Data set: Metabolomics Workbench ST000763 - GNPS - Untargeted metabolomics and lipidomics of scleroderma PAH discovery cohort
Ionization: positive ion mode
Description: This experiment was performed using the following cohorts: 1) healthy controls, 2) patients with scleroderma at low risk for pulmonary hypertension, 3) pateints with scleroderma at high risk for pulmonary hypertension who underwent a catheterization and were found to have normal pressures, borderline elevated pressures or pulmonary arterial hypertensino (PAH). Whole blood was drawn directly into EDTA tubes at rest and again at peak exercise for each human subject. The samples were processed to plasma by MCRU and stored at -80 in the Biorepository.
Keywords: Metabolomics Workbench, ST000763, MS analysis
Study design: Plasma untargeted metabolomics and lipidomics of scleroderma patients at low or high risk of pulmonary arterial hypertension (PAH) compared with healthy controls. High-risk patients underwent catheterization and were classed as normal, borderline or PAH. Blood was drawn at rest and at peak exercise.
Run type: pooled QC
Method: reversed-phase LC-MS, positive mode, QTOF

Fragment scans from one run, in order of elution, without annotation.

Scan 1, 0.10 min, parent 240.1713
strong (>30%): 85.041 127.086 240.169
medium (5-30%): 98.975 138.967 158.013 180.979 198.087 198.123 223.113

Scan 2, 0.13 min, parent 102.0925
strong (>30%): 60.047 102.092
medium (5-30%): 58.068 60.084
weak (<5%): 74.099

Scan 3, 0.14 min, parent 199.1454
strong (>30%): 98.976 157.973 158.013 199.142
medium (5-30%): 56.971 71.960 116.950 140.001 157.096 180.979

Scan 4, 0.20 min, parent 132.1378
strong (>30%): 86.093
medium (5-30%): 58.065 73.038 90.089 114.123 115.082 115.130
weak (<5%): 55.030 72.079 100.108

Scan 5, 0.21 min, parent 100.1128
strong (>30%): 55.055 83.084 100.109
weak (<5%): 53.039

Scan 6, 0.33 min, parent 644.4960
strong (>30%): 459.261
medium (5-30%): 89.058 133.080 177.104 592.176 626.203 627.443
weak (<5%): 221.131 265.161 627.334

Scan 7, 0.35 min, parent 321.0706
strong (>30%): 235.034 321.070
medium (5-30%): 121.029 140.991 203.053 207.065 303.128
weak (<5%): 112.996 234.040 275.131

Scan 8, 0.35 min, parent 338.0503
strong (>30%): 207.064 265.098 303.122
medium (5-30%): 112.894 159.045 254.852 266.104 275.128 293.089 321.125

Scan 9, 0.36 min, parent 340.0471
strong (>30%): 176.008 176.065 279.112 323.105
medium (5-30%): 176.040 242.082 258.055 258.095 286.991 322.122

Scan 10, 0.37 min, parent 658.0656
strong (>30%): 112.895 136.940 218.942 234.912 292.877 294.873 300.945 307.012 316.920 554.862

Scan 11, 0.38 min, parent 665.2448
strong (>30%): 665.249
medium (5-30%): 292.877 315.101 315.130 435.000 443.145 501.029 529.217 587.209 647.231

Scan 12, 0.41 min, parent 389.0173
strong (>30%): 307.013 389.016
medium (5-30%): 291.039

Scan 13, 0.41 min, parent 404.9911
strong (>30%): 307.013
medium (5-30%): 404.989

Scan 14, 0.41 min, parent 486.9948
strong (>30%): 307.014 486.992
medium (5-30%): 389.016 404.991
weak (<5%): 136.940 291.040

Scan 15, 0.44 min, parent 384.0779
strong (>30%): 384.077
weak (<5%): 216.986 233.986 236.017 285.976 293.980 301.952 337.974 366.066 367.272

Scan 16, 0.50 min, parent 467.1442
strong (>30%): 414.299 450.324 467.149
medium (5-30%): 339.265 393.090 394.089 409.163 432.315 450.155
weak (<5%): 407.085

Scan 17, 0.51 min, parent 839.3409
strong (>30%): 425.135 453.166
medium (5-30%): 839.338

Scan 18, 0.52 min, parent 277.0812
strong (>30%): 98.977 157.020 176.090 199.033 219.178 220.146 221.123 260.142
medium (5-30%): 121.064 157.041

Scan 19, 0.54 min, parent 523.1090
strong (>30%): 425.137
medium (5-30%): 523.103
weak (<5%): 438.185 438.213 463.195

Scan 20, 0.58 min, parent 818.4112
strong (>30%): 415.212 432.239
medium (5-30%): 119.086 281.139 387.181 404.207 818.414
weak (<5%): 135.081

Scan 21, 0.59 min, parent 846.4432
strong (>30%): 415.211 432.237
medium (5-30%): 119.085 135.080 281.138 295.118 397.201 846.442

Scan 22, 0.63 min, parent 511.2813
strong (>30%): 97.076 453.168 511.278
medium (5-30%): 437.203
weak (<5%): 96.924 119.088 412.214 451.276 457.325 476.354

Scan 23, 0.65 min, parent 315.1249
strong (>30%): 149.059
medium (5-30%): 105.033 187.111 242.191 255.115 280.234 298.163
weak (<5%): 255.227 256.130 282.053

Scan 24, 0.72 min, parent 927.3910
strong (>30%): 513.180 867.363 927.385
medium (5-30%): 453.158

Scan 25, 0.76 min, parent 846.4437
strong (>30%): 415.211
medium (5-30%): 119.086 281.139 432.238 846.442
weak (<5%): 135.081 295.118 397.202

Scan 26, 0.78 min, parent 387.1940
strong (>30%): 175.014 331.131 370.186 387.194
medium (5-30%): 231.078 275.068 313.122 314.125
weak (<5%): 83.049 105.070

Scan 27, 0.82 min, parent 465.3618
strong (>30%): 448.208 465.359
medium (5-30%): 354.195 392.144 401.342 405.168 411.326 429.337 447.348
weak (<5%): 405.229

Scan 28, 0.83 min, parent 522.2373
strong (>30%): 393.087 449.150
medium (5-30%): 337.025 505.213 522.240
weak (<5%): 260.991 385.166 437.194

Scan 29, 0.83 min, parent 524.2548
strong (>30%): 451.166
medium (5-30%): 331.131 387.194 395.102 433.156 507.229 524.255
weak (<5%): 377.092

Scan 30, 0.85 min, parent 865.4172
strong (>30%): 437.195 451.209 453.168 865.413
medium (5-30%): 451.154
weak (<5%): 434.182

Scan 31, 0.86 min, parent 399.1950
strong (>30%): 343.131 399.197
medium (5-30%): 119.087 199.075 227.050 235.150 256.964 287.071 299.160 338.974

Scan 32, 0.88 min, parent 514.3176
strong (>30%): 100.113 415.212 514.316
medium (5-30%): 83.087 119.086 135.081 281.138
weak (<5%): 55.058 295.118 512.679

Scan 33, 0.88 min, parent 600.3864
strong (>30%): 600.387
medium (5-30%): 415.215
weak (<5%): 100.112 119.085 133.085 230.247 371.235 415.253 501.287 583.449

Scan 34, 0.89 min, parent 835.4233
strong (>30%): 421.215 437.195 835.415
weak (<5%): 287.148 420.183 453.165

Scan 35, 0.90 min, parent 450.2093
strong (>30%): 119.086 433.177 450.215
medium (5-30%): 135.079 349.102 394.091 405.158
weak (<5%): 338.024 406.225 414.350

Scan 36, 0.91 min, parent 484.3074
strong (>30%): 484.305
medium (5-30%): 88.114 100.113 133.065 251.128 403.357 413.343 431.353 449.364 467.371

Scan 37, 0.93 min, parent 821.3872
strong (>30%): 407.183 437.194 821.384
medium (5-30%): 453.169
weak (<5%): 423.157

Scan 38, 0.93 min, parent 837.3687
strong (>30%): 423.156 453.168 837.374
medium (5-30%): 421.199 422.205 423.208 437.192
weak (<5%): 438.197 495.213

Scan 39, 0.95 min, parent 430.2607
strong (>30%): 133.065 251.129 430.260
medium (5-30%): 279.123 385.204 413.196
weak (<5%): 88.114 119.085 133.100 395.181

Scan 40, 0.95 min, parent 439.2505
strong (>30%): 119.086 261.111 439.247
medium (5-30%): 111.046 133.063 263.127 305.176 403.316 421.335
weak (<5%): 340.195

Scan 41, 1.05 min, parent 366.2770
strong (>30%): 100.113 267.172 366.279
medium (5-30%): 83.087 88.113 98.985 155.047 211.109
weak (<5%): 55.057 265.149

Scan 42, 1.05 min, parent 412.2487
strong (>30%): 100.113 412.249
medium (5-30%): 83.087 377.306
weak (<5%): 55.057 133.063 245.115 359.298 395.184 395.318

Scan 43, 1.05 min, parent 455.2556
strong (>30%): 59.063 455.255
weak (<5%): 100.112 263.129 395.220 397.192 401.335 419.350 437.369 438.323

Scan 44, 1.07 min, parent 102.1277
strong (>30%): 60.048 102.130
medium (5-30%): 58.068 60.084 74.098
weak (<5%): 72.086

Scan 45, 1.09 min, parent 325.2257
strong (>30%): 59.063 325.226
medium (5-30%): 98.099 208.168 265.144
weak (<5%): 180.173 193.160 226.175 228.191 308.255

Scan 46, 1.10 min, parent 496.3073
strong (>30%): 100.113 397.202 496.309
medium (5-30%): 263.127
weak (<5%): 83.087 119.086 135.080 184.075 478.322 494.732

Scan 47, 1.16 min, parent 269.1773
strong (>30%): 98.985 100.989 157.051 213.113 269.178
medium (5-30%): 99.990 155.046 211.113 212.113 252.159

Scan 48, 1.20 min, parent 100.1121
strong (>30%): 55.058 83.088 100.114
weak (<5%): 53.042

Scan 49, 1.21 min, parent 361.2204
strong (>30%): 129.018 185.079 240.987 259.151
medium (5-30%): 111.010 163.076 164.079 278.117 301.048 319.215

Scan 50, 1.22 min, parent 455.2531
strong (>30%): 59.063 455.250
medium (5-30%): 119.086 401.338
weak (<5%): 133.064 284.180 377.345 395.353 397.203 419.347

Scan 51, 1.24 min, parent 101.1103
strong (>30%): 56.060 59.063 84.091 101.110
medium (5-30%): 55.058 60.047
weak (<5%): 53.038 54.056

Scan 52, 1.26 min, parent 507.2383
strong (>30%): 507.243
medium (5-30%): 59.063 447.169 471.338
weak (<5%): 133.088 146.981 406.245 447.235 477.299 490.343

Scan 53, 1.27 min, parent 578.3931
strong (>30%): 520.341
medium (5-30%): 184.073 502.331 578.393
weak (<5%): 104.108

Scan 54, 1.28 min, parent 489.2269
strong (>30%): 59.062 489.229
medium (5-30%): 133.065 134.068 249.116 250.117 310.172 416.220 426.239 472.275

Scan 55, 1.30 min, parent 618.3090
strong (>30%): 618.309
medium (5-30%): 502.263 558.285
weak (<5%): 104.107 319.195 439.192 443.187 455.189 499.214 559.163

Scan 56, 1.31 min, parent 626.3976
strong (>30%): 568.340 626.400
medium (5-30%): 184.073 550.327 566.318 591.457
weak (<5%): 104.107 113.097 544.338 573.452

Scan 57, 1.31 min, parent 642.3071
strong (>30%): 642.308
medium (5-30%): 343.195 526.262 582.290
weak (<5%): 104.107 399.225 479.184 523.219 598.279 625.274

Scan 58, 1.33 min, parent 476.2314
strong (>30%): 431.176 476.234
medium (5-30%): 74.098 435.123
weak (<5%): 319.047 375.109 403.221 419.084 441.321 459.278

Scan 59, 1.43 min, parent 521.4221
strong (>30%): 184.073 503.334
medium (5-30%): 104.108 105.110 125.000 185.076 503.410 504.254
weak (<5%): 86.098 338.277

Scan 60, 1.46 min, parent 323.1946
strong (>30%): 323.198
medium (5-30%): 127.086 240.145
weak (<5%): 98.973 104.994 222.121 281.193 282.149 305.251 306.264

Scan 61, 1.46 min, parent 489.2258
strong (>30%): 489.224
medium (5-30%): 59.063 105.071 249.112 321.239 369.173 383.144 415.216 416.211 472.274

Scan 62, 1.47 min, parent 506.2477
strong (>30%): 365.268 489.226
medium (5-30%): 105.070 249.111 369.171 506.253
weak (<5%): 102.128 119.049 293.102 383.143

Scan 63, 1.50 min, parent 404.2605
strong (>30%): 129.018 130.021 139.002 140.005 157.012 185.080 186.084 260.157 330.163 362.225

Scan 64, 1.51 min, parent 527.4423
strong (>30%): 527.442
medium (5-30%): 59.062
weak (<5%): 104.109 119.089 184.069 427.218 468.274 491.305 510.315 510.381

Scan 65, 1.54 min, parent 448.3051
strong (>30%): 329.160 403.234
medium (5-30%): 129.018 157.013 185.080 217.033 259.154 273.096 361.225 431.211

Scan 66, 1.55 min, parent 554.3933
strong (>30%): 496.341
medium (5-30%): 184.073 478.330 554.394
weak (<5%): 104.107

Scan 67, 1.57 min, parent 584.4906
strong (>30%): 497.344
medium (5-30%): 184.072 421.231 496.340 521.420 524.330 525.240 531.443 549.451 567.459

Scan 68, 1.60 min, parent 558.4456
strong (>30%): 558.450
medium (5-30%): 372.235 373.235 523.435 541.432
weak (<5%): 89.061 133.086 281.249 371.230 505.427

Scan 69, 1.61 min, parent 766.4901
strong (>30%): 518.322 519.326 766.493
medium (5-30%): 459.254 460.250
weak (<5%): 104.106 496.341 517.683 534.303

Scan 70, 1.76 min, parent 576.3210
strong (>30%): 229.002 435.172 477.217 576.323
medium (5-30%): 100.112 183.041 379.111
weak (<5%): 165.031 417.160 559.290

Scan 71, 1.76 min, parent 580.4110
strong (>30%): 522.356
medium (5-30%): 184.074 504.347 580.408
weak (<5%): 104.108

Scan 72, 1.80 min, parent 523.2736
strong (>30%): 184.074 505.350
medium (5-30%): 104.108 105.111 125.001 185.077 340.293
weak (<5%): 86.098 446.275 521.694

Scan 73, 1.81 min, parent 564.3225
strong (>30%): 235.149 564.325
medium (5-30%): 100.113 237.162 331.145 339.250 340.255 413.199 465.223 547.269

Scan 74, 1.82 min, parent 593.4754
strong (>30%): 533.350 557.460 575.470 593.469
medium (5-30%): 279.234 280.235 403.351 475.376 558.459 576.468

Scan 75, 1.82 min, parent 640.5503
strong (>30%): 640.550
medium (5-30%): 100.113 577.481 580.396
weak (<5%): 281.248 299.254 317.268 541.457 587.460 623.456

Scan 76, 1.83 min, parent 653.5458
strong (>30%): 653.542
medium (5-30%): 59.063 522.350
weak (<5%): 101.116 184.074 515.392 533.334 593.371 595.375 636.379

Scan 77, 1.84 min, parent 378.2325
strong (>30%): 319.196
medium (5-30%): 279.093 361.194 378.230
weak (<5%): 100.113 201.046 256.968 295.179 305.136 320.202

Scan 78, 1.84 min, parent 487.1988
strong (>30%): 487.202
medium (5-30%): 219.055 353.126
weak (<5%): 157.065 367.132 426.271 428.274 438.241 470.254 470.389

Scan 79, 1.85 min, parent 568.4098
strong (>30%): 510.357
medium (5-30%): 184.073 492.345 568.405
weak (<5%): 100.114 509.266

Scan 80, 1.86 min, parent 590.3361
strong (>30%): 435.170 590.336
medium (5-30%): 100.113 183.041 229.002 491.231
weak (<5%): 165.031 379.110 532.333

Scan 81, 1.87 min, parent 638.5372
strong (>30%): 638.534
medium (5-30%): 184.073 557.452 575.468
weak (<5%): 521.423 578.311 578.389 580.355 593.475 603.436

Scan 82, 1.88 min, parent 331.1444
strong (>30%): 220.124 235.149
medium (5-30%): 205.103 223.147 313.138 314.143 331.146
weak (<5%): 98.985 237.163 281.112

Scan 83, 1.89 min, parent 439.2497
strong (>30%): 319.195 439.248
medium (5-30%): 379.217
weak (<5%): 133.066 135.080 207.100 263.129 320.197

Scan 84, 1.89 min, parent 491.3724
strong (>30%): 229.002 435.170
medium (5-30%): 117.010 165.031 183.042 379.106 491.374
weak (<5%): 147.020 417.160

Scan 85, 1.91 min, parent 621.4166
strong (>30%): 621.420
medium (5-30%): 465.179 466.186 522.357
weak (<5%): 100.113 184.074 213.052 259.012 522.248 561.309

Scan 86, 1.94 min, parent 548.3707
strong (>30%): 531.275 548.366
medium (5-30%): 104.108 119.086 184.073 263.128 397.200 489.240 503.256 530.359

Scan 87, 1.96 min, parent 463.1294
strong (>30%): 207.032 223.063 281.053 297.084 355.066
medium (5-30%): 167.051 267.001 341.012 371.107 380.198

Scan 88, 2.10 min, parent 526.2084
strong (>30%): 509.187
medium (5-30%): 133.085 223.050 327.202 453.122 509.405 526.213
weak (<5%): 177.114 184.071 397.057

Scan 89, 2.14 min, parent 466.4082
strong (>30%): 431.351 466.407
medium (5-30%): 239.148 389.341 403.354 413.342 449.359
weak (<5%): 279.236 385.337 421.355

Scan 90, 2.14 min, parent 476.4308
strong (>30%): 295.195 296.198 476.431
medium (5-30%): 100.112 355.216 356.221
weak (<5%): 83.087 314.209 416.247 416.286

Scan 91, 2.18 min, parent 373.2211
strong (>30%): 295.194 355.218
medium (5-30%): 290.112 332.186 332.284 355.259 356.110 356.275 356.329 373.224

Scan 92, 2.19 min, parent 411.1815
strong (>30%): 310.170 411.177
medium (5-30%): 133.064 308.156 351.194
weak (<5%): 243.104 306.141 370.196 370.229

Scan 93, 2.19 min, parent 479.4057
strong (>30%): 299.187 479.404
medium (5-30%): 59.066 359.210 359.232 378.195 419.272 443.346 444.352 462.199

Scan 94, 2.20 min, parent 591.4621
strong (>30%): 591.458
medium (5-30%): 59.063 339.249
weak (<5%): 60.066 289.146 531.339 532.286 556.441 573.457 574.455

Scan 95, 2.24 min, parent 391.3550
strong (>30%): 59.063 149.023 391.354
medium (5-30%): 71.088 167.034 279.155
weak (<5%): 121.027 261.147 308.164 331.155

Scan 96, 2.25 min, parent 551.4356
strong (>30%): 295.194 534.290 551.435
medium (5-30%): 59.063 119.085
weak (<5%): 120.089 133.063 237.165 414.196 491.339

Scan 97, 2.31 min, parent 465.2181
strong (>30%): 220.125 235.148 331.146
medium (5-30%): 119.083 223.147 225.070 237.163 281.111 313.133 361.206

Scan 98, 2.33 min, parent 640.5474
strong (>30%): 640.550
medium (5-30%): 279.232 559.473 577.482 595.492
weak (<5%): 297.242 315.252 391.354 435.345 623.304

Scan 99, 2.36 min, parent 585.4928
strong (>30%): 133.087 371.227 372.231 568.451
medium (5-30%): 89.061 134.089 177.111 178.115 221.140 527.375

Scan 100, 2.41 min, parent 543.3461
strong (>30%): 543.344
medium (5-30%): 104.107 506.360 513.807
weak (<5%): 162.946 329.208 341.306 447.219 459.216 506.295
